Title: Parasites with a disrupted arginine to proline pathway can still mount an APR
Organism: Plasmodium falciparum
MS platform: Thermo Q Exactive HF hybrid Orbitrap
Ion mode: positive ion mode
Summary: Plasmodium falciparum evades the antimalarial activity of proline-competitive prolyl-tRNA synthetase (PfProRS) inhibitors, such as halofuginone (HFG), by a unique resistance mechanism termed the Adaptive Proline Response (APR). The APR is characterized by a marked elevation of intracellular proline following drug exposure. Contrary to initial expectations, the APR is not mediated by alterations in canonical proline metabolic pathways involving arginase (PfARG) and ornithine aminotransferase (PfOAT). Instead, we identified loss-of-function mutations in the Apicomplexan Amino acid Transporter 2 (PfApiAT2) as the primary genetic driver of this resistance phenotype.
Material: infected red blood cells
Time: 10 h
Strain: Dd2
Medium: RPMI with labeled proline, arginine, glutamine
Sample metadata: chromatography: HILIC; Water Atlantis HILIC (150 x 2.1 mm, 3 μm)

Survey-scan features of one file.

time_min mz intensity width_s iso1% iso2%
8.91 102.128 5.0e5 8 - -
8.91 187.225 1.5e6 3 - -
8.91 205.126 1.3e6 1 - -
8.91 124.087 1.0e6 5 - -
8.91 128.019 9.6e5 4 - -
8.91 230.113 6.7e5 4 - -
8.92 87.044 3.7e5 2 - -
8.93 84.960 2.1e6 2 - -
8.94 104.107 2.5e6 1 - -
8.95 168.099 5.9e5 4 - -
8.95 184.073 5.1e5 3 - -
8.95 100.075 2.9e6 5 - -
8.95 158.027 2.2e6 8 - -
8.95 156.042 8.3e5 3 - -
8.95 130.159 7.7e5 9 - -
8.95 87.044 6.0e5 2 - -
8.95 162.112 1.5e6 1 - -
8.96 104.107 2.4e6 1 - -
8.96 188.128 1.1e6 1 - -
8.97 163.133 1.0e6 4 - -
8.98 144.982 8.5e5 3 - -
8.98 100.075 2.9e6 1 - -
8.98 104.107 1.9e6 2 - -
8.98 143.997 1.1e6 4 - -
8.99 196.169 3.0e6 16 - -
8.99 143.997 1.1e6 1 6 -
8.99 163.116 1.1e6 1 - -
9.01 187.225 1.4e6 3 8 -
9.01 143.997 1.2e6 2 - -
9.01 152.947 6.3e5 7 - -
9.01 84.960 3.2e6 5 - -
9.01 248.149 9.5e5 5 12 -
9.01 124.087 8.8e5 3 - -
9.01 200.068 8.6e5 4 9 -
9.01 144.982 7.0e5 4 - -
9.01 210.089 5.3e5 14 - -
9.01 288.289 4.1e5 40 - -
9.01 184.094 3.9e5 4 7 -
9.01 146.980 3.8e5 50 - -
9.02 100.075 2.9e6 3 - -
9.02 74.096 2.3e6 6 - -
9.02 132.077 5.7e5 7 - -
9.02 184.985 5.6e5 10 - -
9.03 158.027 2.2e6 1 - -
9.03 176.128 4.6e5 5 10 -
9.04 104.107 1.3e6 2 - -
9.04 130.159 6.4e5 3 - -
9.05 84.960 3.4e6 2 - -
9.05 158.027 1.9e6 2 - -
9.05 102.128 4.4e5 2 - -
9.05 187.225 1.3e6 2 - -
9.05 163.133 8.7e5 4 - -
9.05 124.087 8.6e5 2 - -
9.05 138.055 5.6e5 2 - -
9.06 151.035 8.8e5 3 - -
9.06 141.958 4.2e5 1 - -
9.06 182.985 3.7e5 1 - -
9.07 144.982 7.2e5 4 - -
9.07 84.960 3.4e6 2 - -
9.07 102.128 4.4e5 2 - -
9.08 187.225 1.2e6 1 - -
9.08 138.055 5.1e5 2 9 -
9.09 141.000 7.9e5 2 - -
9.09 158.027 2.5e6 6 - -
9.10 163.133 1.0e6 6 - -
9.10 158.040 7.1e5 3 - -
9.11 141.958 4.4e5 2 - -
9.11 187.225 1.4e6 3 - -
9.11 157.045 8.2e5 2 - -
9.11 130.159 7.2e5 9 - -
9.11 152.947 6.8e5 13 - -
9.11 151.035 5.7e5 4 - -
9.12 100.075 3.0e6 4 - -
9.12 102.128 4.9e5 7 - -
9.13 119.083 8.3e5 2 - -
9.14 158.040 1.8e6 4 - -
9.14 141.000 7.1e5 8 - -
9.15 216.085 1.1e6 7 - -
9.16 100.075 3.0e6 3 - -
9.16 344.090 1.0e6 5 16 -
9.16 235.165 1.5e6 3 12 -
9.20 158.027 1.9e6 2 - -
9.20 118.083 8.6e5 1 - -
9.22 74.096 2.1e6 4 - -
9.22 104.107 7.3e5 1 - -
9.22 196.169 3.0e6 2 - -
9.22 163.133 1.1e6 2 - -
9.23 104.107 6.8e5 12 - -
9.23 167.012 3.5e6 2 - -
9.23 143.997 9.0e5 1 - -
9.24 158.027 1.8e6 2 - -
9.24 141.000 6.4e5 2 11 -
9.24 216.085 1.0e6 3 - -
9.26 100.075 3.2e6 6 - -
9.26 196.169 3.2e6 2 13 -
9.26 84.960 2.6e6 5 - -
9.26 119.090 2.0e6 1 - -
9.26 247.166 1.0e6 2 - -
9.26 143.997 9.7e5 2 - -
9.26 375.223 9.6e5 6 20 -
9.26 152.947 4.9e5 1 - -
9.27 74.096 2.1e6 5 - -
9.27 144.982 6.9e5 4 - -
9.27 210.089 3.7e5 4 - -
9.27 158.027 2.0e6 2 - -
9.27 141.000 6.5e5 3 - -
9.28 131.118 1.6e6 2 - -
9.28 163.133 9.6e5 3 - -
9.28 143.997 8.8e5 1 - -
9.29 152.947 4.1e5 5 - -
9.29 100.075 2.8e6 1 - -
9.29 247.166 9.8e5 66 - -
9.29 130.159 6.7e5 1 - -
9.30 143.997 8.4e5 12 - -
9.31 100.075 3.0e6 1 - -
9.31 176.122 5.5e5 1 - -
9.31 167.013 3.0e6 8 - -
9.32 102.128 4.6e5 3 - -
9.32 100.075 2.9e6 5 - -
9.32 157.170 2.2e6 3 10 -
9.32 215.075 2.0e6 1 - -
9.32 178.116 1.0e6 1 - -
9.32 144.982 6.9e5 15 - -
9.33 187.225 1.2e6 1 - -
9.33 163.133 9.9e5 1 - -
9.33 141.000 6.0e5 2 - -
9.33 199.101 2.6e6 2 - -
9.33 132.102 7.6e5 1 - -
9.34 130.097 7.6e5 2 - -
9.34 102.128 5.0e5 13 - -
9.34 196.169 3.0e6 1 - -
9.34 74.096 1.9e6 2 - -
9.34 187.225 1.2e6 1 - -
9.35 176.116 9.4e5 6 - -
9.36 160.092 5.7e5 6 - -
9.36 351.230 3.7e5 5 - -
9.37 176.122 3.3e6 5 - -
9.37 196.169 3.1e6 1 - -
9.37 215.075 2.7e6 3 - -
9.37 375.212 2.6e6 4 11 -
9.37 178.116 1.8e6 5 6 -
9.37 261.071 6.9e5 5 8 -
9.37 200.128 4.4e5 5 12 -
9.37 130.097 1.2e6 2 - -
9.37 74.096 2.0e6 4 - -
9.37 156.076 2.0e6 2 - -
9.37 166.084 1.4e6 1 - -
9.37 221.083 5.8e5 6 - -
9.38 124.087 8.5e5 5 - -
9.38 100.075 3.2e6 5 - -
9.39 163.133 1.1e6 9 - -
9.39 132.102 3.0e6 4 - -
9.39 145.099 6.2e5 5 - -
9.39 318.213 3.7e5 4 - -
9.40 166.084 2.3e6 4 9 -
9.40 182.058 1.7e6 6 - -
9.40 325.151 4.3e5 3 - -
9.40 158.027 2.5e6 9 - -
9.40 216.085 1.4e6 14 - -
9.40 141.000 9.2e5 4 - -
9.40 118.065 6.3e5 4 - -
9.41 196.169 3.0e6 3 - -
9.42 110.071 6.4e5 2 - -
9.42 167.013 2.0e6 1 - -
9.42 309.178 1.1e6 4 - -
9.44 196.169 3.2e6 3 - -
9.44 74.096 2.0e6 1 - -
9.45 158.027 2.2e6 6 - -
9.45 84.960 1.7e6 4 - -
9.45 117.074 1.0e6 1 - -
9.46 215.075 2.3e6 7 - -
9.46 176.122 1.5e6 5 10 54
9.46 178.058 7.1e5 3 - -
9.46 158.117 4.5e5 4 10 -
9.46 158.027 1.7e6 2 - -
9.46 110.071 9.5e5 2 - -
9.46 177.115 5.3e5 5 - -
9.46 173.053 4.8e5 1 - -
9.47 179.061 8.2e5 2 - -
9.47 141.000 6.6e5 1 - -
9.47 219.050 5.1e5 2 6 -
9.47 177.124 4.6e5 1 - -
9.48 178.058 1.0e6 2 - -
9.48 233.160 1.8e6 10 9 -
9.48 110.071 1.0e6 2 6 -
9.48 124.087 7.6e5 5 - -
9.48 115.087 5.4e5 3 - -
9.48 219.049 4.8e5 1 7 -
9.48 157.079 2.9e6 3 2 -
9.48 133.097 2.1e6 3 - -
9.48 116.071 1.9e6 2 - -
9.48 117.074 1.6e6 2 4 53
9.48 134.100 5.7e5 7 9 22
9.48 195.035 3.8e5 3 - -
9.48 491.205 3.8e5 4 15 -
9.48 194.032 3.7e5 10 - -
9.49 173.053 7.5e5 2 6 12
9.49 335.133 4.2e5 5 - -
9.49 179.061 9.4e5 2 5 -
9.49 71.062 8.4e5 5 - -
9.50 100.075 2.9e6 3 - -
9.50 117.074 1.6e6 3 - -
9.50 136.101 1.1e6 3 - -
9.50 141.000 7.2e5 3 - -
9.50 140.068 3.7e5 14 - -
9.50 110.071 7.7e5 2 - -
9.50 119.075 6.1e5 2 - -
9.51 157.079 2.2e6 1 - -
9.51 175.119 1.5e6 8 - -
9.51 179.061 7.6e5 4 - -
9.51 146.117 5.6e5 4 - -
9.52 178.122 2.4e6 1 - -
9.52 74.096 1.9e6 2 - -
9.52 167.012 1.5e6 3 - -
9.52 196.169 2.9e6 3 - -
9.52 178.123 2.2e6 1 - -
9.52 147.112 4.8e5 1 - -
9.54 116.071 1.0e6 4 - -
9.54 130.086 9.3e5 1 - -
9.54 117.074 8.9e5 5 - -
9.54 215.075 1.3e6 7 - -
9.54 199.101 1.1e6 8 - -
9.55 158.027 2.3e6 4 - -
9.55 216.085 1.3e6 4 - -
9.55 196.169 3.0e6 1 - -
9.56 125.986 2.9e6 2 - -
9.56 110.071 5.9e5 2 - -
9.56 191.076 4.5e5 2 - -
9.57 157.079 1.3e6 3 - -
9.58 158.027 2.8e6 3 - -
9.58 216.085 1.4e6 10 - -
9.58 141.000 7.8e5 3 - -
9.58 118.065 6.4e5 4 - -
9.58 144.982 5.3e5 2 - -
9.59 169.094 1.3e6 2 8 2
9.59 191.076 7.6e5 1 7 -
9.59 74.096 1.8e6 5 - -
9.59 167.013 1.4e6 8 - -
9.59 191.139 1.1e6 5 10 -
9.59 129.102 3.7e5 5 - -
9.59 196.169 3.1e6 3 - -
9.59 84.081 1.3e6 4 5 -
9.59 124.087 7.9e5 10 - -
9.60 84.960 1.3e6 14 - -
9.60 141.000 8.4e5 1 - -
9.60 133.097 7.6e5 2 - -
9.61 158.027 2.2e6 2 - -
9.61 148.116 1.1e6 3 - -
9.61 231.145 1.7e6 5 11 -
9.62 74.096 1.7e6 1 - -
9.62 117.087 1.6e6 2 5 -
9.62 169.095 1.1e6 3 - -
9.63 118.065 6.1e5 3 - -
9.63 125.986 3.3e6 2 - -
9.64 144.982 5.9e5 5 - -
9.64 163.133 1.1e6 3 - -
9.65 199.101 9.3e5 3 - -
9.65 130.159 6.3e5 2 - -
9.66 118.065 6.4e5 2 - -
9.66 158.027 1.9e6 2 - -
9.67 118.086 3.2e6 2 - -
9.67 156.077 2.2e6 2 - -
9.68 135.097 2.1e6 3 - -
9.68 124.087 6.7e5 1 - -
9.68 74.096 1.9e6 3 - -
9.68 144.982 5.9e5 2 - -
9.68 102.128 4.8e5 11 - -
9.69 130.159 6.6e5 2 - -
9.69 448.217 4.3e5 4 - -
9.70 118.071 1.6e6 5 - -
9.71 100.075 2.9e6 1 - -
9.71 272.106 2.2e6 5 12 5
9.71 167.013 1.2e6 5 - -
9.71 163.133 1.1e6 3 - -
9.71 124.087 6.8e5 3 - -
9.72 310.061 3.2e6 5 13 6
9.72 294.087 2.4e6 5 11 5
9.72 130.159 6.9e5 3 - -
9.72 100.076 2.9e6 1 - -
9.72 118.065 5.9e5 3 - -
9.73 141.000 6.6e5 1 - -
9.73 100.075 3.0e6 1 - -
9.74 196.169 3.3e6 7 - -
9.74 143.997 4.4e5 12 - -
9.74 100.075 3.1e6 1 - -
9.74 158.027 2.1e6 5 - -
9.74 118.065 6.6e5 2 - -
9.75 125.986 2.8e6 4 - -
9.75 100.075 3.0e6 1 - -
9.75 216.085 1.1e6 3 - -
9.75 141.000 7.3e5 3 - -
9.76 158.027 1.9e6 1 - -
9.76 189.123 1.1e6 4 9 -
9.76 125.986 2.7e6 1 - -
9.76 130.159 7.2e5 4 - -
9.78 156.076 8.4e5 4 - -
9.78 124.087 7.3e5 4 - -
9.78 118.065 5.8e5 1 - -
9.78 196.169 3.2e6 6 - -
9.78 118.086 2.3e6 1 - -
9.78 177.119 2.3e6 2 - -
9.78 74.096 1.7e6 4 - -
9.78 122.071 1.4e6 1 - -
9.78 167.013 1.2e6 8 - -
9.78 189.123 1.1e6 5 - -
9.78 135.097 8.0e5 4 - -
9.78 172.133 6.5e5 32 - -
9.78 199.188 5.9e5 3 7 -
9.78 144.982 5.8e5 7 - -
9.78 102.128 4.5e5 2 - -
9.78 163.133 9.9e5 3 - -
9.79 125.986 2.6e6 1 - -
9.79 158.027 1.9e6 2 - -
9.79 122.071 2.7e6 1 - -
9.80 147.112 6.2e5 2 - -
9.80 118.071 4.4e5 1 - -
9.81 100.075 3.2e6 3 - -
9.81 144.048 2.2e6 2 - -
9.81 216.085 1.1e6 1 - -
9.81 118.065 6.3e5 2 - -
9.82 118.086 2.2e6 4 - -
9.82 172.133 6.0e5 2 - -
9.82 132.102 5.5e5 3 8 -
9.82 158.027 2.2e6 3 - -
9.82 163.133 9.7e5 2 - -
9.82 141.000 8.3e5 6 7 -
9.82 177.119 9.8e5 10 - -
9.83 118.065 6.0e5 2 - -
9.83 144.048 2.8e6 4 7 5
9.83 267.107 2.0e6 5 14 -
9.83 118.071 3.8e5 5 - -
9.84 125.986 2.8e6 4 - -
9.84 124.087 7.0e5 5 - -
9.84 132.102 4.9e5 2 - -
9.85 214.093 4.3e5 1 17 -
9.86 279.092 1.2e6 40 - -
9.86 130.159 7.2e5 11 - -
9.87 125.986 2.5e6 3 - -
9.88 102.128 4.7e5 6 - -
9.88 100.075 2.9e6 2 - -
9.88 158.027 2.6e6 2 - -
9.88 74.096 1.8e6 3 - -
9.88 216.085 1.3e6 7 - -
9.88 118.065 6.3e5 5 - -
9.89 84.960 9.9e5 5 - -
9.89 196.169 3.0e6 4 - -
9.89 163.133 1.0e6 3 - -
9.91 144.982 5.7e5 9 - -
9.91 143.997 3.9e5 3 - -
9.92 118.086 2.0e6 1 - -
9.92 100.075 3.0e6 4 - -
9.92 125.986 2.5e6 2 - -
9.92 199.188 5.8e5 4 6 -
9.93 163.133 1.0e6 2 - -
9.93 118.065 5.9e5 2 - -
9.94 158.027 2.2e6 6 - -
9.94 74.096 1.7e6 2 - -
9.95 102.128 4.6e5 3 - -
9.96 84.960 9.3e5 2 - -
9.97 216.085 1.3e6 4 - -
9.97 141.000 7.9e5 7 - -
9.97 100.075 3.0e6 2 - -
9.97 118.065 6.1e5 3 - -
9.98 279.092 1.2e6 6 - -
9.98 163.133 1.1e6 3 - -
9.98 196.169 3.2e6 9 - -
9.98 118.086 1.9e6 3 - -
9.98 84.960 9.4e5 2 - -
9.99 141.000 6.1e5 1 - -
9.99 102.128 4.5e5 4 - -
9.99 192.123 3.8e5 2 - -
9.99 167.013 1.0e6 6 - -
9.99 242.157 6.5e5 1 - -
10.00 125.986 2.3e6 2 - -
10.00 118.065 5.9e5 1 - -
10.00 199.188 5.9e5 5 7 -
10.00 143.997 3.7e5 4 5 -
10.00 74.096 1.9e6 4 - -
10.00 192.123 5.6e5 2 - -
10.01 158.027 2.1e6 3 - -
10.01 141.000 7.6e5 3 - -
10.03 216.085 1.3e6 2 - -
10.03 84.960 9.0e5 9 - -
10.03 100.075 3.0e6 6 - -
10.03 163.133 1.1e6 3 - -
10.03 172.133 6.7e5 18 - -
10.03 144.982 5.6e5 5 - -
10.04 125.986 2.2e6 3 - -
10.04 118.065 6.3e5 4 - -
10.04 144.102 5.1e5 4 - -
10.05 74.096 1.7e6 2 - -
10.06 158.027 1.9e6 2 - -
10.06 124.087 5.9e5 1 - -
10.07 103.123 5.0e5 2 - -
10.08 158.027 2.1e6 3 - -
10.08 216.085 1.2e6 5 - -
10.08 141.000 7.2e5 3 - -
10.08 102.128 4.1e5 2 - -
10.09 100.075 3.0e6 1 - -
10.09 163.133 1.1e6 2 - -
